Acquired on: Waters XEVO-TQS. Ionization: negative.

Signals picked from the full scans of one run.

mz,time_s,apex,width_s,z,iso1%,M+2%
114.976,481,2.8e7,61,-,-,-
96.857,481,2.7e7,13,-,-,-
114.848,481,2.7e7,69,-,-,-
115.168,481,2.7e7,32,-,-,-
115.040,481,2.6e7,74,-,-,-
96.793,481,2.6e7,13,-,-,-
96.729,481,2.5e7,16,-,-,-
96.601,481,2.5e7,11,-,-,-
96.537,481,2.2e7,13,-,-,-
114.528,481,2.0e7,66,-,-,-
236.809,481,1.8e7,16,-,-,-
236.937,481,1.7e7,16,-,-,-
236.873,481,1.6e7,16,-,-,-
236.745,481,1.6e7,16,-,-,-
237.001,481,1.6e7,11,-,-,-
96.473,481,1.6e7,13,-,-,-
114.464,481,1.5e7,71,-,-,-
237.065,481,1.4e7,13,-,-,-
236.681,481,1.4e7,13,-,-,-
237.129,481,1.4e7,13,-,-,-
176.502,481,1.3e7,8,-,-,-
203.902,483,2.4e7,69,-,-,-
203.710,483,2.0e7,63,-,-,-
203.454,483,1.4e7,71,-,-,-
205.503,483,1.3e7,32,-,-,-
205.439,483,1.3e7,18,-,-,-
206.847,483,1.2e7,11,-,-,-
196.988,494,6.3e7,11,-,-,-
196.732,494,6.2e7,11,-,-,-
196.924,494,6.1e7,11,-,-,-
197.052,494,6.1e7,11,-,-,-
197.116,494,5.9e7,11,-,-,-
196.668,494,5.7e7,11,-,-,-
196.796,494,5.6e7,11,-,-,-
196.860,494,5.6e7,11,-,-,-
196.604,494,5.3e7,11,-,-,-
197.180,494,5.2e7,11,-,-,-
196.540,494,4.2e7,11,-,-,-
196.476,494,3.7e7,11,-,-,-
197.308,494,1.9e7,13,-,-,-
